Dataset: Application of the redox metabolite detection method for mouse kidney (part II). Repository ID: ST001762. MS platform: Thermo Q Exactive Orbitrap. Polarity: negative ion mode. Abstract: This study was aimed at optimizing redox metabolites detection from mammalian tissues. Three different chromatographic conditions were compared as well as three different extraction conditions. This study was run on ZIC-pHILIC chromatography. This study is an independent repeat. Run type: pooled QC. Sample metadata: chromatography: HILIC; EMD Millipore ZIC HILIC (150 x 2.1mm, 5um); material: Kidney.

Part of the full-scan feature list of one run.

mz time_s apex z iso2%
94.981 253 9.4e6 - -
812.924 253 1.2e6 - -
260.993 253 9.6e5 1 -
584.978 260 1.0e6 1 -
218.103 261 5.8e6 1 -
89.024 261 1.4e6 - -
134.047 263 3.6e6 - -
94.981 269 9.9e6 - -
100.986 269 1.1e6 - -
134.047 270 3.5e6 - -
181.992 270 1.6e6 - -
129.019 272 2.6e6 - -
228.013 276 1.6e7 1 -
272.002 276 1.2e7 - -
129.019 276 3.3e6 - -
164.072 276 1.2e6 - -
362.993 278 2.5e7 1 -
275.013 278 1.1e7 1 4
758.970 278 3.2e6 1 -
143.108 278 1.1e6 - -
726.996 278 9.6e5 - -
198.015 279 3.3e6 - -
103.040 281 2.2e6 - -
145.051 281 1.7e6 - -
273.006 281 1.7e6 1 -
245.015 281 1.1e6 - -
129.019 282 3.7e6 - -
94.981 288 1.0e7 - -
167.005 289 1.9e6 - -
89.024 292 3.8e6 - -
265.044 292 1.6e6 1 -
112.023 292 1.4e6 1 -
164.072 295 9.1e6 1 -
111.020 297 2.9e7 - -
89.024 297 2.1e7 - -
103.040 297 5.7e6 - -
243.062 297 3.1e6 1 2
306.058 299 1.1e6 - -
135.031 300 6.9e6 - -
335.017 300 1.3e6 1 -
89.024 310 1.8e8 - -
199.038 311 2.3e6 1 -
89.024 316 2.2e8 1 1
91.040 316 1.2e6 - -
135.031 317 3.0e7 1 -
129.019 317 3.3e6 - -
200.020 317 2.8e6 - -
157.013 317 2.5e6 - -
186.046 317 2.2e6 - -
293.052 317 1.1e6 - -
147.030 320 2.5e6 - -
157.123 322 1.1e6 - -
187.042 323 8.5e6 1 -
89.024 325 2.1e8 - -
143.108 328 1.0e6 - -
94.981 329 6.5e6 - -
89.022 329 1.4e6 - -
194.046 329 1.1e6 - -
129.019 332 3.6e6 - -
193.072 335 2.3e7 1 1
130.087 337 1.3e7 1 -
253.093 338 6.7e6 1 1
89.025 342 2.8e7 - -
254.015 345 3.6e6 - -
364.991 350 8.6e6 1 9
274.000 350 1.8e6 - -
111.009 351 1.3e6 - -
142.999 353 1.1e6 - -
173.009 354 8.9e6 1 1
365.037 354 2.0e6 1 3
119.035 354 1.6e6 - -
160.062 356 3.3e6 1 -
111.009 357 1.4e6 - -
233.030 357 1.2e6 1 -
128.035 359 4.0e7 1 1
320.063 359 7.0e6 1 2
302.052 359 3.4e6 1 2
142.999 359 1.8e6 1 -
535.154 360 1.5e6 1 6
267.073 360 4.1e7 1 2
135.031 360 2.9e7 1 -
116.072 360 4.1e6 - -
289.056 360 9.9e5 1 -
99.009 360 9.5e5 1 -
142.999 365 1.9e6 - -
376.046 365 1.2e6 - -
116.072 366 4.9e6 1 -
178.072 367 4.5e6 1 -
165.032 367 1.5e6 1 -
394.057 369 1.1e6 - -
190.036 369 2.4e6 1 2
111.009 369 1.9e6 1 -
112.988 369 1.5e6 - -
85.030 369 1.2e6 - -
148.044 370 2.7e6 - -
147.030 370 2.7e6 - -
347.026 370 2.5e6 1 -
144.030 370 1.2e6 1 -
336.058 370 1.1e6 1 3
99.009 370 1.0e6 - -
203.083 373 3.4e6 1 -
187.073 375 1.8e6 - -
101.024 375 1.1e6 1 -
124.991 376 3.8e6 - -
187.025 379 1.5e7 1 1
379.052 379 1.8e6 1 4
154.999 379 1.2e6 1 -
94.981 382 8.7e6 - -
119.035 382 1.6e6 1 -
172.025 382 1.4e6 1 -
101.024 382 1.2e6 - -
100.986 382 1.0e6 - -
337.045 384 1.9e6 1 -
377.050 390 3.3e6 1 -
75.009 390 1.0e6 - -
185.022 393 1.4e7 1 -
94.981 399 7.9e6 - -
129.019 400 1.7e7 1 -
75.009 400 2.1e6 1 -
191.020 402 2.6e7 1 -
163.061 402 2.9e6 1 -
383.047 402 2.0e6 - -
259.130 405 1.4e6 1 3
243.062 405 1.1e6 1 -
151.026 411 2.0e7 1 -
100.986 416 9.9e5 - -
152.996 418 1.1e7 - -
147.030 419 1.9e6 - -
345.023 421 1.7e6 1 -
116.072 425 5.0e6 1 -
348.963 428 1.2e6 1 13
229.959 430 2.4e6 - -
447.018 431 2.0e7 1 7
105.019 431 7.5e6 - -
282.084 433 1.8e6 1 -
186.023 433 1.1e6 - -
223.005 433 1.0e6 2 -
392.073 434 1.1e6 2 -
114.056 436 1.0e6 - -
391.572 437 3.5e6 - -
784.155 437 3.4e6 1 8
394.966 439 3.2e7 1 8
257.981 439 1.1e7 - -
153.997 439 8.0e6 1 -
341.560 439 2.4e6 2 -
152.989 439 1.4e6 - -
306.985 439 1.2e6 - -
105.019 440 1.1e7 1 -
441.057 440 2.4e6 2 -
392.150 442 1.6e6 1 4
206.031 443 2.8e6 1 -
365.993 445 1.3e6 - -
114.056 446 1.8e6 1 -
276.530 446 1.4e6 - -
355.074 447 2.8e6 1 5
554.069 448 2.4e6 1 7
180.067 451 3.4e6 1 -
114.056 451 1.6e6 - -
147.030 452 1.9e6 - -
135.030 455 3.9e6 - -
190.036 457 4.3e6 1 2
130.015 457 3.0e6 - -
270.946 457 1.8e6 1 96
103.004 461 5.5e6 - -
125.007 463 1.5e6 - -
96.970 464 1.2e6 - -
375.016 464 9.8e5 - -
283.022 465 1.7e6 - -
173.009 467 7.4e6 - -
94.981 467 7.4e6 - -
374.013 467 6.9e6 - -
145.014 467 2.5e6 - -
228.993 467 1.4e6 1 1
98.967 467 1.4e6 - -
226.996 470 4.3e6 1 -
355.052 470 2.7e6 1 3
167.021 470 6.1e6 1 -
335.043 470 5.2e6 1 -
331.053 470 3.8e6 1 3
334.047 470 1.4e6 - -
136.033 470 1.2e6 - -
163.025 473 6.4e7 1 1
103.004 474 1.1e7 - -
307.048 474 7.9e6 1 -
327.057 474 3.6e6 - -
129.019 474 2.3e6 - -
306.052 474 2.0e6 - -
96.970 476 6.9e6 - -
101.024 476 2.3e6 1 -
222.098 477 3.1e6 1 -
196.075 477 1.7e6 - -
146.082 477 1.4e6 - -
136.033 479 5.2e6 - -
98.967 479 2.6e6 - -
309.064 480 1.3e6 1 -
165.040 482 6.9e6 - -
129.019 482 2.9e6 - -
96.970 483 7.1e6 - -
106.996 483 3.9e6 - -
309.046 483 1.8e6 1 5
383.115 483 1.5e6 - -
316.991 484 7.4e7 1 9
279.053 484 2.4e7 1 -
278.057 484 5.7e6 - -
135.030 485 1.4e8 1 1
197.987 485 3.6e7 1 5
153.997 485 5.7e6 1 -
338.973 485 1.3e6 - -
185.969 485 1.2e6 - -
271.067 485 1.1e6 1 -
74.007 485 1.0e6 - -
634.991 486 2.3e6 1 18
281.051 487 5.8e6 1 3
184.961 487 2.1e6 - -
180.991 487 9.7e5 - -
245.043 489 4.2e6 - -
145.014 495 5.5e7 1 1
115.004 495 1.2e6 - -
285.536 496 1.3e6 2 -
572.081 496 3.6e6 1 4
325.095 496 1.7e6 1 3
337.041 496 1.6e6 1 4
291.036 496 1.3e6 1 4
190.036 498 3.8e6 1 -
94.981 499 7.5e6 - -
181.072 502 1.5e7 1 -
217.048 504 1.2e6 - -
174.041 507 1.5e6 - -
89.024 510 2.2e6 - -
239.115 511 1.7e6 1 -
139.985 514 7.0e6 1 -
101.024 516 1.8e6 - -
113.024 517 2.3e6 - -
394.966 517 1.9e6 1 -
139.985 519 6.5e6 - -
215.033 519 3.0e6 1 33
89.024 520 3.5e6 - -
195.051 522 2.3e7 1 1
165.041 522 1.3e7 - -
129.019 522 4.8e6 - -
101.024 522 2.5e6 1 -
367.106 522 2.3e6 1 3
439.149 522 1.4e6 1 -
118.051 523 2.2e6 - -
353.090 523 1.4e6 1 3
383.047 524 1.2e6 - -
154.062 526 4.8e6 1 -
101.024 526 2.8e6 - -
179.056 526 2.8e6 - -
379.069 526 9.8e5 1 5
664.120 527 2.2e6 1 6
130.062 527 2.2e6 - -
363.074 527 2.0e6 1 3
119.035 527 1.9e6 - -
161.046 527 1.0e6 - -
341.073 529 1.1e6 1 4
371.084 529 2.0e6 1 2
394.966 529 1.8e6 - -
331.555 529 1.4e6 1 -
294.029 530 1.3e6 - -
94.981 530 7.2e6 - -
88.040 532 5.1e6 - -
89.024 532 3.6e6 - -
71.014 532 2.9e6 - -
368.056 533 1.5e6 - -
130.051 533 9.6e5 - -
130.062 535 3.7e6 - -
367.052 536 1.1e7 - -
387.165 536 2.9e6 1 1
328.117 536 1.3e6 1 -
470.061 536 1.1e6 - -
175.015 538 5.4e6 - -
175.013 538 2.6e6 - -
125.018 538 1.8e6 - -
242.080 538 1.5e6 - -
436.159 538 1.2e6 1 -
257.099 538 1.2e6 1 -
318.096 539 7.6e7 1 3
171.007 539 5.4e7 1 -
197.022 539 9.2e6 - -
226.049 539 1.7e6 - -
228.081 539 1.1e6 - -
85.030 539 1.0e6 - -
256.095 540 1.2e7 - -
432.128 541 2.7e7 1 4
113.024 541 3.4e6 - -
428.110 541 2.9e6 1 -
603.159 541 2.8e6 - -
174.963 541 1.2e6 - -
382.114 542 1.7e6 - -
115.004 542 1.9e7 - -
350.049 542 9.8e5 - -
177.029 543 1.7e7 1 -
175.017 543 8.7e6 - -
175.031 543 5.9e6 - -
608.160 543 4.1e6 1 -
381.111 545 1.5e7 - -
693.123 545 1.1e6 - -
346.056 545 8.7e7 1 2
126.003 545 6.4e6 - -
557.144 545 5.2e6 1 8
175.038 545 1.9e6 - -
728.177 545 1.1e6 - -
383.106 545 9.7e5 - -
522.088 546 1.9e7 1 4
351.057 546 5.4e7 1 3
87.009 546 3.8e6 - -
134.047 546 1.2e6 - -
363.040 546 1.0e6 - -
175.025 548 1.4e9 1 -
300.040 548 5.2e7 1 5
394.965 548 2.3e7 - -
115.004 548 2.0e7 1 -
471.071 548 1.4e7 1 -
174.017 548 8.0e6 - -
135.030 548 3.8e6 - -
125.007 548 1.8e6 - -
373.039 548 1.8e6 1 -
197.007 548 1.8e6 - -
322.022 548 1.6e6 1 -
186.004 549 1.1e7 - -
362.037 549 7.0e6 - -
358.047 549 2.8e6 - -
406.009 549 2.0e6 - -
499.051 549 1.2e6 - -
127.004 549 1.0e6 - -
249.022 550 1.1e7 - -
359.043 550 9.2e6 1 4
124.007 551 1.8e8 1 1
114.020 551 2.0e6 - -
79.957 551 1.1e6 - -
174.964 551 9.8e5 - -
94.981 554 7.3e6 - -
271.004 554 1.3e6 - -
251.018 554 1.1e6 - -
838.140 555 2.3e6 - -
456.087 555 1.6e6 1 -
541.057 555 1.1e6 - -
787.121 557 2.3e6 1 13
394.965 558 1.4e6 - -
145.062 558 1.9e7 1 -
662.104 559 1.6e7 1 6
540.053 559 6.7e6 - -
385.063 561 1.7e6 - -
131.046 561 1.1e6 - -
371.084 562 1.1e6 1 -
195.051 565 5.8e6 1 -
324.094 570 1.1e6 - -
102.056 574 2.7e6 - -
277.944 574 2.0e6 1 7
332.076 576 1.9e6 - -
146.040 579 1.0e6 - -
174.041 580 5.3e6 1 -
110.985 580 3.0e6 - -
145.014 580 1.9e6 - -
315.081 580 1.6e6 1 3
146.046 582 1.4e8 1 1
331.072 582 1.6e7 - -
128.035 582 9.3e6 1 -
102.056 582 4.3e6 1 -
168.028 582 2.0e6 - -
369.044 582 2.0e6 - -
74.025 583 3.1e6 - -
307.115 585 1.6e6 1 3
429.105 585 9.6e5 1 1
214.049 586 4.7e7 1 2
503.055 589 1.5e7 1 9
304.061 589 9.5e6 1 4
96.970 589 4.9e6 - -
558.066 589 4.8e6 1 4
133.034 589 2.1e6 - -
251.024 589 1.5e6 2 -
153.997 590 9.2e6 1 5
481.039 590 4.8e6 2 -
381.543 590 3.3e6 2 -
87.009 590 1.9e6 - -
132.030 592 5.1e7 - -
182.059 592 5.2e6 1 -
78.959 592 1.2e6 - -
244.059 593 8.8e6 1 2
320.357 593 1.7e6 3 -
394.965 593 1.4e6 - -
111.009 593 1.3e6 - -
134.047 593 9.7e5 - -
446.034 595 1.8e6 1 6
304.044 595 1.4e6 1 6
99.009 595 1.1e6 - -
171.006 596 3.9e7 1 -
343.020 596 2.5e6 1 4
426.023 599 1.1e7 1 -
363.034 599 7.3e6 - -
229.012 599 3.7e6 1 -
381.044 599 2.5e6 - -
87.009 601 4.1e6 - -
117.019 604 2.7e7 1 1
111.009 604 2.6e6 - -
273.038 604 1.2e6 1 4
323.029 606 7.9e6 1 2
409.044 606 3.6e6 - -
391.033 606 1.9e6 1 -
